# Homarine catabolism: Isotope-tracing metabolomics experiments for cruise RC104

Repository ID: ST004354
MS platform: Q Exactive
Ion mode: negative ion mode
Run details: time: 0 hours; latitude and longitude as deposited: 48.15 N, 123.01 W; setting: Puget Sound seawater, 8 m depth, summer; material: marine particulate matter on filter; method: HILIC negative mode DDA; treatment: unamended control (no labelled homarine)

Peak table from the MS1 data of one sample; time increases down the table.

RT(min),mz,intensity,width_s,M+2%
8.48,139.050,2.1e4,40,-
8.48,160.051,2.0e4,41,-
8.48,183.067,1.7e4,16,-
8.48,304.920,1.5e4,12,-
8.48,164.046,1.4e4,26,-
8.48,89.013,1.4e4,24,-
8.48,158.955,1.2e4,14,-
8.51,256.946,3.6e4,22,-
8.51,178.814,2.5e4,9,-
8.51,371.219,1.9e4,14,-
8.51,173.977,1.9e4,10,-
8.51,214.933,1.4e4,32,-
8.51,84.027,1.1e4,13,-
8.52,124.990,6.8e4,7,-
8.52,176.816,2.0e4,8,-
8.52,212.238,1.8e4,9,-
8.52,206.952,1.7e4,26,-
8.52,109.076,1.7e4,24,-
8.52,104.024,1.5e4,29,-
8.52,211.786,1.3e4,9,-
8.52,345.130,1.3e4,21,-
8.54,158.850,1.9e4,17,-
8.54,94.992,1.7e4,40,-
8.59,86.023,8.3e4,23,-
8.59,131.035,7.9e4,5,-
8.59,122.035,5.9e4,23,-
8.59,175.062,4.8e4,13,-
8.59,99.019,4.4e4,28,-
8.59,108.019,4.1e4,26,-
8.59,114.018,4.0e4,25,-
8.59,190.974,3.8e4,33,-
8.59,61.998,3.3e4,13,-
8.59,146.071,3.1e4,14,-
8.59,185.105,2.4e4,12,-
8.59,202.073,1.8e4,24,-
8.59,76.987,1.7e4,20,-
8.59,135.030,1.7e4,14,-
8.59,158.046,1.7e4,7,-
8.59,174.078,1.5e4,27,-
8.59,140.045,1.4e4,21,-
8.59,132.019,1.4e4,22,-
8.59,96.910,1.3e4,7,-
8.59,98.035,1.3e4,25,-
8.61,163.895,7.9e4,11,-
8.61,160.848,2.0e4,13,-
8.63,165.893,7.9e4,11,-
8.63,141.000,6.8e4,21,-
8.63,212.132,4.0e4,25,-
8.63,252.884,3.6e4,44,-
8.63,105.988,2.8e4,47,-
8.63,160.948,1.5e4,9,-
8.65,254.882,4.4e4,43,-
8.65,308.676,4.0e4,55,-
8.65,61.036,3.9e4,33,-
8.65,133.059,2.2e4,35,-
8.68,242.078,2.3e4,10,-
8.68,236.890,2.0e4,11,-
8.68,469.339,1.2e4,12,-
8.70,61.013,2.0e4,33,-
8.72,307.677,4.2e4,30,-
8.72,161.082,2.7e4,15,-
8.72,165.077,2.5e4,17,-
8.72,133.040,2.3e4,14,-
8.72,190.073,2.1e4,30,-
8.72,118.910,2.0e4,29,-
8.72,244.871,1.9e4,12,-
8.72,160.062,1.8e4,18,-
8.72,178.899,1.6e4,8,-
8.72,87.007,1.5e4,74,-
8.72,173.046,1.4e4,14,-
8.72,108.038,1.2e4,31,-
8.74,358.873,5.2e4,25,-
8.74,356.875,4.7e4,36,-
8.74,136.908,4.5e4,38,-
8.74,167.851,4.2e4,54,-
8.74,92.049,3.8e4,14,-
8.74,81.104,1.7e4,11,-
8.74,78.905,1.4e4,11,-
8.74,141.066,1.4e4,28,-
8.75,61.036,5.5e4,38,-
8.75,218.895,5.3e4,38,-
8.75,178.843,5.1e4,25,-
8.75,158.844,3.7e4,17,-
8.75,212.017,3.7e4,22,-
8.75,240.815,2.6e4,11,-
8.75,245.808,2.2e4,36,-
8.75,225.089,1.8e4,9,-
8.77,264.736,6.4e4,11,-
8.77,124.050,6.0e4,21,-
8.77,389.668,5.1e4,28,-
8.77,262.738,5.1e4,15,-
8.77,393.664,2.5e4,9,-
8.77,61.026,2.3e4,98,-
8.77,207.898,2.0e4,19,-
8.77,459.864,1.9e4,10,-
8.77,161.046,1.8e4,13,-
8.77,80.728,1.8e4,12,-
8.77,101.023,1.7e4,24,-
8.77,123.683,1.2e4,32,-
8.80,180.841,7.1e4,27,-
8.80,160.842,6.6e4,27,-
8.80,391.666,5.3e4,30,-
8.80,373.606,4.3e4,29,-
8.80,205.900,3.7e4,19,-
8.80,200.822,3.1e4,16,-
8.80,266.734,2.8e4,11,-
8.80,203.902,2.3e4,21,-
8.80,354.877,2.2e4,15,-
8.82,300.684,4.7e4,43,-
8.82,162.840,4.1e4,18,-
8.82,457.867,3.4e4,10,-
8.82,302.731,1.5e4,11,-
8.82,227.201,1.4e4,16,-
8.82,139.974,1.4e4,6,-
8.84,233.932,4.3e4,27,-
8.84,377.602,4.1e4,27,-
8.84,196.897,3.3e4,52,-
8.84,61.115,2.7e4,21,-
8.84,202.820,2.0e4,38,-
8.84,260.740,2.0e4,11,-
8.84,152.034,1.7e4,18,-
8.84,455.869,1.5e4,6,-
8.84,211.786,1.4e4,6,-
8.86,216.897,3.3e4,37,-
8.86,61.036,2.8e4,15,-
8.86,387.671,2.7e4,32,-
8.86,80.902,2.2e4,20,-
8.86,121.003,1.8e4,16,-
8.86,360.871,1.6e4,22,-
8.86,106.980,1.5e4,11,-
8.88,178.899,1.7e4,15,-
8.88,78.905,1.6e4,26,-
8.90,122.035,8.4e4,7,-
8.90,163.062,8.1e4,6,-
8.90,159.067,7.7e4,6,-
8.90,150.066,7.6e4,21,-
8.90,95.024,6.9e4,6,-
8.90,138.066,6.3e4,6,-
8.90,186.078,6.1e4,7,-
8.90,162.066,6.0e4,7,-
8.90,375.604,5.9e4,40,-
8.90,65.997,5.0e4,17,-
8.90,175.062,4.6e4,10,-
8.90,96.055,4.3e4,9,-
8.90,93.008,4.2e4,14,-
8.90,134.071,3.7e4,9,-
8.90,121.039,3.5e4,8,-
8.90,111.019,3.1e4,21,-
8.90,177.077,3.0e4,9,-
8.90,173.046,2.9e4,5,-
8.90,96.008,2.7e4,11,-
8.90,94.912,2.7e4,44,-
8.90,138.030,2.4e4,12,-
8.90,119.024,2.1e4,15,-
8.90,135.066,1.5e4,12,-
8.90,176.901,1.5e4,7,-
8.90,200.093,1.3e4,9,-
8.92,111.055,8.0e4,15,-
8.92,121.051,7.8e4,7,-
8.92,171.067,7.6e4,7,-
8.92,107.024,6.6e4,6,-
8.92,157.051,6.0e4,6,-
8.92,66.008,5.3e4,14,-
8.92,97.039,3.7e4,27,-
8.92,189.077,3.4e4,20,-
8.92,198.078,3.3e4,15,-
8.92,149.046,3.3e4,7,-
8.92,108.055,2.7e4,9,-
8.92,98.035,2.1e4,25,-
8.92,184.062,2.0e4,6,-
8.92,160.848,2.0e4,10,-
8.92,101.034,1.9e4,10,-
8.92,112.984,1.7e4,11,-
8.92,123.660,1.5e4,35,-
8.95,208.110,3.4e4,15,-
8.95,80.929,1.9e4,7,-
8.96,212.131,3.6e4,66,-
8.96,121.028,3.0e4,15,-
8.96,198.824,1.9e4,28,-
8.96,63.991,1.8e4,24,-
8.96,231.934,1.7e4,21,-
8.98,138.906,4.4e4,49,-
8.98,220.893,3.0e4,32,-
8.98,141.921,2.7e4,34,-
8.98,212.362,1.2e4,10,-
9.00,212.874,5.5e4,30,-
9.00,211.279,4.9e4,7,-
9.00,80.902,1.7e4,15,-
9.00,129.054,1.2e4,11,-
9.05,141.000,7.3e4,36,-
9.05,171.847,2.2e4,32,-
9.05,151.025,1.2e4,13,-
9.07,139.974,1.4e4,40,-
9.07,120.019,1.3e4,10,-
9.09,134.035,7.7e4,19,-
9.09,133.051,5.8e4,10,-
9.09,147.067,4.8e4,14,-
9.09,211.912,4.4e4,9,-
9.09,159.067,4.1e4,8,-
9.09,356.255,3.6e4,21,-
